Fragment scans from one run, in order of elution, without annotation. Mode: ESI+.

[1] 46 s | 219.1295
(76.0458,26.1);(90.9757,15.7);(94.0595,24.6);(94.0924,8.2);(95.0631,41.8);(96.0652,26.1);(110.0722,20.9);(112.0871,25.4);(132.0808,16.4);(132.1083,17.9);(158.0581,28.4);(173.1296,20.2);(176.1157,100.0);(177.1226,14.9);(190.9228,13.4);(194.8308,16.4);(200.1030,29.1);(201.1241,48.5);(211.0408,17.9);(214.1506,23.1);(219.1329,94.0).

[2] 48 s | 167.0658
(102.0465,18.0);(103.0447,23.4);(107.0430,25.2);(117.9516,5.4);(120.0829,32.4);(140.0173,18.0);(148.9716,24.3);(148.9984,30.6);(149.9430,14.4);(151.0914,18.0);(167.0669,100.0).

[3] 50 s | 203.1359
(120.0829,19.8);(132.1019,86.2);(133.1036,13.2);(140.0525,17.4);(156.1362,11.4);(158.1358,17.4);(160.9733,18.0);(165.9765,14.4);(179.9865,13.2);(180.0159,14.4);(182.0711,14.4);(182.8566,9.6);(183.2284,16.2);(184.9710,13.8);(185.1346,16.2);(185.9666,11.4);(186.0046,15.6);(186.1051,7.8);(193.0559,19.2);(203.1376,100.0).

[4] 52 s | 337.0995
(95.0452,92.0);(125.1122,24.0);(206.0569,64.0);(213.1260,84.0);(231.0631,56.0);(236.0604,64.0);(254.8426,64.0);(291.1760,92.0);(292.0295,80.1);(301.9822,64.0);(306.9164,76.0);(313.1298,100.0);(318.9678,72.0);(319.1920,80.1);(335.1337,92.0);(335.3379,64.0).

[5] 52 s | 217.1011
(84.0468,12.5);(85.0429,11.6);(105.0353,8.6);(127.0757,15.1);(127.9977,10.8);(182.9912,8.2);(190.9614,11.6);(210.1218,2.6);(215.0287,7.3);(217.1047,100.0).

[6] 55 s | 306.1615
(86.0940,26.9);(111.0754,16.1);(115.0755,26.9);(129.0725,16.1);(132.0351,15.4);(132.1000,43.1);(137.0265,15.4);(147.0527,23.1);(147.0775,26.9);(157.0593,26.9);(157.1382,20.0);(163.0773,20.8);(174.1124,27.7);(174.1331,17.7);(175.0718,100.0);(176.0700,21.5);(177.0385,14.6);(185.0174,26.1);(201.1242,19.2);(201.9243,28.5);(219.1361,33.8);(219.9038,16.1);(221.1370,19.2);(229.1133,14.6);(234.0912,17.7);(247.0226,22.3);(248.8947,15.4);(260.0896,16.1);(263.0689,14.6);(269.1700,22.3);(273.9877,17.7);(287.1598,24.6);(288.1566,34.6);(288.2306,15.4);(289.1611,18.5);(289.2661,16.1).

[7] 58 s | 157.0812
(79.0551,32.5);(84.0432,19.0);(120.9837,29.4);(122.9786,18.2);(138.9893,18.2);(148.9813,15.9);(157.0835,100.0).

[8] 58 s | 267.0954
(138.9118,13.6);(139.0433,9.9);(182.0201,14.1);(203.0833,8.4);(207.1017,12.0);(214.9909,8.9);(226.0144,8.9);(231.0480,15.2);(248.9952,9.4);(249.0846,10.5);(253.1447,13.6);(256.0522,15.2);(258.1405,14.1);(267.0947,100.0).

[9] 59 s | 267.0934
(113.0591,77.8);(114.1012,25.0);(139.0503,66.7);(202.9924,63.9);(207.1045,38.9);(227.0514,100.0);(233.9752,72.2);(237.2184,55.6);(237.9459,97.3);(239.1331,55.6);(249.0785,83.3);(251.1271,63.9);(251.1712,69.4).

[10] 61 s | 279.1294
(116.0720,35.3);(121.0493,13.5);(136.0721,19.4);(205.0889,10.6);(211.0495,10.6);(239.0223,19.4);(262.1089,13.5);(263.0333,16.5);(263.1495,15.3);(279.1324,100.0).

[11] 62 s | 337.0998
(109.0613,19.2);(121.0275,23.1);(139.0453,26.9);(151.0938,18.5);(183.0991,19.2);(206.0598,20.0);(206.0799,24.6);(220.9653,20.8);(239.0501,20.8);(244.8769,12.3);(250.1341,13.1);(262.0009,4.6);(277.1149,16.1);(279.1275,21.5);(280.1026,16.9);(302.0654,11.5);(314.9933,9.2);(320.1143,20.8);(333.0917,20.8);(337.1039,100.0).

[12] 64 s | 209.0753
(105.0374,17.7);(119.0008,19.5);(127.1139,19.5);(149.0630,24.8);(150.0869,20.3);(163.1409,29.2);(165.0542,29.2);(172.9525,25.7);(173.1490,14.2);(190.9477,19.5);(191.1266,21.2);(209.0766,100.0).

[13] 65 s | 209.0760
(95.0841,24.2);(102.9659,21.0);(149.0555,21.8);(153.1152,17.7);(163.0418,14.5);(167.1074,24.2);(190.0133,22.6);(190.0435,23.4);(191.0331,26.6);(193.0847,26.6);(200.0919,27.4);(207.0904,14.5);(209.0785,100.0).

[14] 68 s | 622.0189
(206.9640,69.4);(228.8885,24.5);(229.9171,51.0);(230.9267,42.9);(243.9396,49.0);(247.9308,12.2);(248.9353,44.9);(249.9197,55.1);(250.9093,28.6);(269.9419,42.9);(273.0717,75.5);(286.9807,57.2);(287.9395,63.3);(316.9400,42.9);(331.9619,100.0);(333.9460,73.5);(336.9442,38.8);(365.1354,36.7);(373.9634,79.6);(381.8687,91.8);(393.9648,40.8);(393.9925,59.2);(396.9508,34.7);(405.0061,42.9);(413.9610,49.0);(415.9684,55.1);(416.9479,47.0);(417.4848,30.6);(477.9872,38.8);(493.9934,38.8);(522.8549,44.9);(539.9960,55.1);(541.0291,34.7);(560.0321,53.1);(575.9409,42.9);(601.5349,36.7).

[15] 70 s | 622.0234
(223.9327,13.8);(227.9168,24.4);(244.9239,18.7);(246.9821,13.0);(248.9169,29.3);(250.9160,17.9);(272.9373,17.1);(280.0002,13.0);(284.1140,16.3);(331.9517,21.9);(349.1533,14.6);(351.9535,13.8);(358.8615,26.8);(360.9432,21.1);(371.0429,30.1);(392.0941,18.7);(400.4708,20.3);(413.9854,13.8);(434.9499,16.3);(448.4727,13.8);(457.9779,17.9);(477.9706,17.1);(504.7325,16.3);(511.8984,20.3);(518.7837,17.1);(540.0063,43.9);(552.2839,21.9);(558.0272,15.4);(577.4244,16.3);(594.7416,17.1);(599.3010,16.3);(602.5718,17.1);(610.5173,17.9);(619.0547,13.0);(620.3239,17.1);(622.0295,100.0).

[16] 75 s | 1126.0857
(178.8583,16.5);(183.0965,10.6);(188.0692,82.5);(189.0784,8.5);(190.0765,10.1);(197.0779,8.0);(205.0988,100.0);(206.1100,37.8);(225.0785,6.4);(233.0929,14.9);(249.0080,11.7);(319.9185,18.1);(321.9271,10.1);(351.1843,3.2);(377.6935,3.2);(470.0016,15.4);(473.0764,12.8);(494.8444,7.4);(513.0751,16.0);(522.1047,9.0);(565.9585,17.0);(646.8701,19.2);(655.9274,6.9);(658.9657,12.2);(677.9853,7.4);(695.9877,4.8);(789.9692,10.6);(801.6601,12.8);(922.0189,48.4);(922.9957,17.0);(924.0150,12.2);(943.9687,10.6);(944.0115,16.5);(975.9601,7.4).

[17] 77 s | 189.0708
(117.0687,17.7);(118.0619,19.6);(138.9940,5.6);(144.0782,23.4);(145.0839,19.6);(146.0584,100.0);(148.9765,32.7);(162.0059,26.2);(170.0602,20.5);(171.0615,15.9);(173.1228,17.7);(189.0717,49.5).

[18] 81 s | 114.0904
(90.5184,11.4);(114.0919,100.0).

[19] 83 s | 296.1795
(117.1205,9.0);(135.0755,12.6);(136.0772,9.0);(138.0590,12.6);(175.1228,9.4);(181.0946,8.5);(182.0762,15.2);(183.0999,100.0);(184.0992,14.4);(185.1124,12.6);(192.1082,3.6);(201.1160,15.7);(229.1181,14.4);(257.2521,8.5);(259.1369,9.0);(277.2844,10.3);(294.1712,10.8).

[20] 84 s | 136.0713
(118.3219,24.1);(136.0743,100.0).

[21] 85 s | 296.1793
(155.0830,17.3);(165.0850,19.0);(181.0825,20.1);(182.9456,12.3);(183.0986,100.0);(183.1720,5.0);(184.1196,20.7);(201.1102,11.2);(223.7479,3.4);(229.1089,12.3);(239.0010,10.1);(255.0400,14.0).

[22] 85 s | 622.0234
(185.9478,13.5);(208.9862,12.3);(221.0542,17.5);(224.9739,20.5);(246.9226,9.4);(248.9168,14.0);(252.9295,21.1);(267.9397,10.5);(269.9352,10.5);(269.9941,13.5);(287.9366,15.2);(290.9246,14.0);(309.9451,9.9);(318.9966,14.6);(331.9542,19.9);(337.9581,13.5);(351.9497,9.9);(411.9982,12.9);(418.9150,12.9);(428.8535,10.5);(431.9729,14.0);(449.4178,21.6);(455.9982,17.0);(477.9749,12.9);(480.9183,17.5);(495.1191,9.9);(496.0235,15.8);(524.5648,18.7);(525.0621,12.3);(527.4377,14.0);(540.0006,12.3);(557.4252,12.3);(558.0084,12.3);(616.3967,13.5);(619.5106,10.5);(622.0285,100.0).

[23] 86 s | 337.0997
(159.0662,18.1);(164.0935,28.3);(165.0643,15.7);(206.0912,14.2);(238.8653,5.5);(245.1013,26.8);(256.8909,16.5);(275.9590,31.5);(308.9048,12.6);(309.0903,10.2);(310.9171,16.5);(314.1173,20.5);(320.9020,13.4);(328.9321,10.2);(335.1774,15.0);(337.1039,100.0).

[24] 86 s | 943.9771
(129.0544,91.2);(132.9887,64.7);(141.0725,100.0);(434.9909,70.6);(512.8986,64.7);(596.0674,67.6);(626.7729,67.6);(630.6678,29.4);(661.0524,32.4);(718.7296,70.6);(725.0219,64.7);(804.4979,44.1);(827.8980,91.2).

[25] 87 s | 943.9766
(368.9280,100.0);(393.4790,24.0);(554.9777,24.0);(674.5097,88.0);(691.6751,72.0);(699.5115,68.0);(702.8865,68.0);(727.3833,92.0);(739.9245,60.0);(752.1686,80.0);(786.8370,60.0);(805.8259,96.0);(828.9298,52.0);(872.9018,60.0);(936.4324,44.0).

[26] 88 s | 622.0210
(225.9335,19.5);(227.9255,17.1);(245.9188,14.6);(269.9273,17.9);(274.9279,17.1);(287.9532,20.3);(288.9307,26.8);(289.9404,30.9);(299.0237,15.4);(332.9353,13.8);(333.9754,35.0);(337.0139,17.9);(351.9494,17.9);(373.9290,28.5);(392.9854,9.8);(393.9641,19.5);(415.0107,20.3);(415.9809,11.4);(455.9893,12.2);(475.9998,20.3);(477.9875,26.0);(489.1325,15.4);(493.9893,14.6);(532.7329,21.1);(540.0255,16.3);(541.0036,14.6);(588.8354,21.1);(602.4979,10.6);(620.3777,13.0);(622.0251,100.0).

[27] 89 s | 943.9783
(143.9324,25.0);(276.9491,66.7);(652.7073,66.7);(689.1007,66.7);(721.8724,100.0);(730.7225,58.3);(784.8831,62.5);(861.2908,70.9);(904.6458,62.5).

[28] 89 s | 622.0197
(185.9585,13.1);(208.9630,9.5);(245.9469,12.6);(249.9829,10.1);(270.9272,9.0);(274.9344,14.6);(309.9487,15.1);(312.9255,14.6);(315.0993,19.6);(329.9623,12.6);(353.9473,12.1);(371.9599,7.5);(373.9598,9.5);(393.9683,11.1);(415.9687,9.5);(448.0590,11.1);(455.9814,16.6);(471.2065,9.5);(475.9651,9.0);(478.9851,7.5);(525.2532,21.1);(536.6747,18.1);(538.3461,19.1);(538.7806,12.6);(539.8258,5.5);(540.0101,11.6);(540.1266,5.5);(558.0125,12.6);(564.0266,7.5);(584.9806,8.0);(586.7930,6.0);(601.5206,10.1);(601.9945,7.5);(622.0270,100.0).

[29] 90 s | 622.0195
(139.0457,20.6);(159.0688,13.7);(185.9802,14.3);(226.9045,8.0);(230.9239,16.0);(243.9274,13.1);(254.9317,14.3);(274.9411,9.1);(295.1211,13.7);(311.9786,14.3);(351.9644,8.6);(352.9423,9.1);(391.9755,9.1);(392.0386,14.9);(393.9749,10.9);(408.2915,21.1);(411.9818,14.3);(413.9383,12.6);(413.9812,13.7);(434.9246,19.4);(434.9537,16.0);(436.9787,10.3);(463.0117,11.4);(475.9826,12.0);(514.8671,11.4);(526.8475,12.6);(537.9675,12.0);(539.8491,6.9);(540.0126,18.9);(556.8513,14.9);(558.9633,10.9);(619.4407,8.0);(622.0283,100.0).

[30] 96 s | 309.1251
(101.0571,41.9);(115.0734,58.2);(151.0940,62.8);(180.0935,81.4);(200.0862,65.1);(220.1195,30.2);(223.1138,58.2);(252.8629,39.5);(265.0592,39.5);(266.9138,100.0);(268.0602,72.1);(273.1445,60.5);(274.0932,41.9);(275.1162,44.2);(293.1232,39.5);(294.8852,18.6);(307.0632,27.9);(307.1300,55.8).

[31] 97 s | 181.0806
(114.9581,11.2);(138.0542,10.0);(139.9655,16.1);(141.9560,10.4);(155.9821,12.9);(159.9667,25.7);(163.0138,5.6);(165.0952,12.5);(177.9751,7.6);(181.0827,100.0).

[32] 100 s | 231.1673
(101.0611,29.1);(159.0941,29.1);(168.0717,30.0);(185.1665,19.1);(188.1267,28.2);(196.9186,20.0);(212.9403,16.4);(215.1312,19.1);(224.7739,33.6);(231.1671,100.0).

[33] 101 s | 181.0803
(97.9719,21.2);(125.9624,11.5);(134.0956,20.6);(159.9703,30.3);(159.9893,13.3);(164.0629,19.4);(165.0081,9.1);(176.7814,8.5);(177.7917,10.9);(177.9788,16.4);(181.0816,100.0).

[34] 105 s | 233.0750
(86.0467,18.9);(109.0757,14.0);(141.0463,7.9);(160.0748,15.9);(171.0612,15.2);(184.0540,18.9);(191.1070,9.8);(205.0345,14.6);(207.0126,12.2);(216.0254,10.4);(216.0928,16.5);(224.1110,14.0);(230.0166,11.0);(230.1404,3.7);(233.0775,100.0).

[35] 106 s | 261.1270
(99.0391,2.9);(101.0629,13.6);(113.0590,13.1);(118.0877,15.5);(165.1255,8.3);(171.1159,12.1);(198.0544,7.8);(203.0603,9.2);(205.0117,7.3);(225.1402,11.7);(242.8613,6.3);(243.0399,12.6);(244.1603,9.2);(261.1307,100.0).

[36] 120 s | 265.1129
(93.0694,15.6);(109.0675,11.2);(120.0795,43.9);(122.9520,12.2);(162.0945,14.1);(167.0635,13.2);(183.0855,12.2);(205.0433,12.2);(205.0774,9.3);(218.1030,11.2);(219.1405,12.7);(229.1930,16.6);(246.1499,12.2);(247.1080,13.2);(247.1414,13.7);(249.0925,10.2);(258.1116,13.2);(265.1155,100.0).

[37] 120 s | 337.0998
(86.0966,76.5);(99.0432,76.5);(127.0824,100.0);(191.9423,85.3);(206.0798,64.7);(223.0917,85.3);(225.1081,58.8);(247.0600,58.8);(252.1380,70.6);(257.0760,73.5);(262.1393,67.6);(277.1082,82.3);(277.2308,73.5);(287.1157,100.0);(291.0808,76.5);(293.1127,76.5);(318.0580,88.2);(318.2391,52.9);(319.1279,67.6);(320.2923,73.5);(320.6523,100.0);(320.9912,50.0);(321.1224,76.5);(334.2083,44.1);(335.0206,55.9).

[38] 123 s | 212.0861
(105.0341,73.8);(113.0232,47.6);(130.0496,73.8);(149.0422,100.0);(150.0577,78.6);(160.0248,78.6);(193.0837,59.5);(194.9339,69.0).

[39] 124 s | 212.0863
(93.0675,26.7);(105.0332,16.8);(113.0019,18.3);(113.0187,16.8);(125.9623,15.3);(139.0424,19.8);(142.0178,20.6);(149.0541,24.4);(151.0374,22.1);(155.1052,20.6);(161.9906,16.0);(167.0661,6.1);(168.0998,16.8);(187.0408,26.0);(193.0198,13.0);(194.9444,16.8);(212.0896,100.0).

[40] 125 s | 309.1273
(151.0814,13.8);(169.0488,29.3);(178.1025,16.4);(183.0289,30.2);(189.0645,23.3);(193.0724,25.0);(221.1161,24.1);(233.1930,15.5);(246.0656,19.0);(249.0737,20.7);(262.1071,20.7);(291.1284,12.9);(291.2473,17.2);(293.1502,19.8);(299.1476,22.4);(307.1537,34.5);(307.2060,16.4);(309.1310,100.0).

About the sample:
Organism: Homo sapiens
Instrument: maXis
Study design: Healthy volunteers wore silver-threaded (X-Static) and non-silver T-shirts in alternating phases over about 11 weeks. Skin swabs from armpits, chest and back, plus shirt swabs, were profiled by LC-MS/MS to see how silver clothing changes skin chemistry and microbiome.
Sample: method: reverse phase C18, positive ESI, Maxis Impact II; time: Week 4; material: skin swab, chest; clinical group: healthy
Data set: Lululemon clothes study
Repository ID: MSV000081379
